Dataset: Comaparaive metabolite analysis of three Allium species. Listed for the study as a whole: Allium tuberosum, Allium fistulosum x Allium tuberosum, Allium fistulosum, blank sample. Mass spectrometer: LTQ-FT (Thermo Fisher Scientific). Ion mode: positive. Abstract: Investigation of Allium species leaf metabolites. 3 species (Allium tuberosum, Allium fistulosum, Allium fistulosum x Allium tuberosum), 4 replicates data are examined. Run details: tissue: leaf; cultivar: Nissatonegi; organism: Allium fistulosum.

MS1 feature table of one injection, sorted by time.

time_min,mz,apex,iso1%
35.73,249.206,3.5e4,-
35.73,142.097,3.0e4,-
35.75,242.074,4.2e4,-
35.75,1201.399,2.1e4,-
35.75,1202.112,1.6e4,-
35.78,264.090,5.6e4,-
35.78,315.089,3.2e4,-
35.78,811.386,1.9e4,-
35.81,223.064,6.2e4,-
35.81,376.032,3.0e4,-
35.81,464.130,2.9e4,-
35.81,810.844,2.0e4,-
35.84,297.082,2.3e4,-
35.87,236.184,5.0e4,-
35.87,591.241,2.9e4,-
35.87,578.311,2.6e4,-
35.87,613.482,1.5e4,-
35.87,329.073,1.4e4,-
35.94,1056.842,2.2e4,-
35.97,236.184,6.4e4,-
35.97,311.063,4.6e4,-
36.01,810.380,3.3e4,113
36.01,198.185,1.6e4,-
36.04,935.331,3.8e4,61
36.04,1056.589,2.5e4,-
36.04,810.343,2.0e4,-
36.04,561.231,1.9e4,-
36.04,1055.303,1.3e4,-
36.07,810.375,3.6e4,104
36.07,327.058,3.6e4,-
36.07,409.031,2.5e4,-
36.07,609.241,1.4e4,-
36.10,541.281,2.8e4,-
36.10,1132.740,1.6e4,-
36.14,376.042,5.0e4,-
36.17,463.131,1.0e5,11
36.17,810.935,4.4e4,-
36.17,628.195,2.7e4,-
36.17,812.420,2.3e4,-
36.17,318.089,1.4e4,-
36.17,380.024,1.3e4,-
36.20,380.036,2.2e4,-
36.24,688.047,2.3e4,-
36.24,555.175,1.7e4,-
36.27,564.750,5.2e4,-
36.27,389.105,1.8e4,-
36.27,316.088,1.3e4,-
36.31,374.095,9.7e4,-
36.31,599.410,9.2e4,36
36.31,357.068,8.2e4,-
36.31,965.344,7.5e4,-
36.31,694.401,7.4e4,-
36.31,659.364,7.0e4,-
36.31,881.420,6.6e4,-
36.31,366.150,4.9e4,-
36.31,543.235,4.6e4,-
36.31,515.322,3.7e4,-
36.31,315.089,3.1e4,-
36.31,376.032,3.0e4,-
36.31,734.097,3.0e4,-
36.31,1013.534,2.8e4,-
36.31,388.110,2.8e4,-
36.31,612.168,1.6e4,-
36.35,617.229,1.0e5,21
36.35,1131.469,7.6e4,69
36.35,563.739,6.1e4,-
36.35,555.762,5.4e4,-
36.35,397.310,4.8e4,-
36.35,390.114,4.5e4,-
36.35,224.012,4.3e4,-
36.35,885.487,4.0e4,-
36.35,1084.455,3.4e4,-
36.35,563.249,3.3e4,-
36.35,415.321,2.8e4,-
36.35,1326.181,2.0e4,-
36.35,1048.542,1.7e4,-
36.35,540.939,1.5e4,-
36.38,480.157,4.1e4,-
36.38,552.429,1.8e4,-
36.38,338.109,1.3e4,-
36.42,779.542,1.8e4,-
36.42,1120.729,1.7e4,-
36.46,610.294,3.5e4,-
36.46,568.428,2.5e4,-
36.46,309.998,2.4e4,-
36.46,315.099,1.9e4,-
36.49,308.001,3.0e4,-
36.49,389.116,2.5e4,-
36.49,653.138,1.4e4,-
36.52,559.215,1.0e5,30
36.52,342.068,7.2e4,-
36.52,325.042,6.5e4,-
36.52,933.316,3.6e4,-
36.52,356.084,2.9e4,-
36.52,554.176,2.9e4,-
36.52,282.101,2.2e4,-
36.52,327.038,2.0e4,-
36.55,617.420,4.9e4,-
36.55,1056.594,3.2e4,-
36.55,329.073,2.6e4,-
36.55,702.069,2.5e4,-
36.55,613.483,1.6e4,-
36.58,374.094,9.4e4,-
36.58,378.029,1.8e4,-
36.61,591.241,9.3e4,-
36.61,357.068,9.0e4,-
36.61,965.341,6.5e4,-
36.61,388.110,2.8e4,-
36.61,402.126,2.1e4,-
36.67,254.084,4.9e4,-
36.67,316.284,3.2e4,-
36.67,1103.703,3.1e4,-
36.67,489.037,3.0e4,-
36.67,311.062,2.9e4,-
36.69,294.112,5.6e4,-
36.69,394.037,5.0e4,-
36.69,581.151,4.7e4,-
36.69,1495.663,3.9e4,-
36.69,435.063,3.6e4,-
36.69,142.097,2.8e4,-
36.69,253.075,2.0e4,-
36.72,505.178,6.1e4,48
36.72,579.136,5.8e4,-
36.72,1123.677,4.7e4,77
36.72,327.057,3.9e4,-
36.75,387.180,9.4e4,-
36.75,995.453,7.1e4,76
36.75,532.123,4.3e4,-
36.84,1056.591,3.0e4,-
36.84,250.209,2.7e4,-
36.86,349.131,4.4e4,-
36.89,280.248,7.3e4,-
36.89,271.188,2.5e4,-
36.91,810.377,3.6e4,-
36.91,714.552,2.7e4,-
36.91,380.036,1.8e4,-
36.94,224.012,7.0e4,-
36.94,810.934,3.9e4,51
36.94,294.264,3.3e4,-
36.96,541.281,3.3e4,-
36.96,600.413,3.3e4,-
36.96,380.078,2.0e4,-
37.00,376.042,5.1e4,-
37.00,556.173,1.9e4,-
37.00,1105.548,1.9e4,-
37.03,677.374,9.5e4,33
37.06,1105.797,2.0e4,-
37.10,518.324,8.8e4,-
37.10,249.207,7.1e4,-
37.10,810.844,1.4e4,-
37.13,315.089,3.8e4,-
37.13,729.290,2.4e4,-
37.13,558.584,1.9e4,-
37.17,415.321,7.3e4,-
37.17,833.470,5.9e4,-
37.17,1015.579,5.8e4,50
37.17,1042.481,3.8e4,-
37.17,1032.547,3.1e4,-
37.17,308.001,2.8e4,-
37.17,575.266,2.6e4,88
37.17,599.399,1.4e4,-
37.20,601.235,8.8e4,-
37.20,555.750,7.9e4,41
37.20,576.255,7.8e4,-
37.20,236.184,6.6e4,-
37.20,576.273,5.4e4,51
37.20,568.278,4.5e4,63
37.20,577.374,3.5e4,-
37.20,1114.463,3.3e4,-
37.20,376.032,3.3e4,-
37.20,1317.688,3.3e4,-
37.20,235.178,3.0e4,-
37.20,619.245,2.9e4,-
37.20,692.280,2.7e4,-
37.24,1015.607,2.1e4,66
37.24,378.029,2.1e4,-
37.27,885.486,5.7e4,-
37.27,309.047,5.2e4,-
37.27,264.090,2.0e4,-
37.31,630.192,1.7e4,-
37.31,282.101,1.4e4,-
37.31,318.089,1.3e4,-
37.35,239.212,1.3e4,-
37.38,617.420,5.7e4,-
37.42,554.176,4.1e4,-
37.42,241.074,2.5e4,-
37.42,389.116,2.5e4,-
37.45,332.316,2.5e4,-
37.48,810.373,3.9e4,39
37.48,382.029,2.4e4,-
37.48,1132.739,2.0e4,-
37.55,1057.093,2.5e4,-
37.55,1139.651,1.4e4,-
37.58,818.914,1.9e4,-
37.58,1120.729,1.5e4,-
37.58,406.139,1.2e4,-
37.65,376.028,2.4e4,-
37.65,653.137,2.1e4,-
37.65,389.120,1.2e4,-
37.68,558.585,2.6e4,-
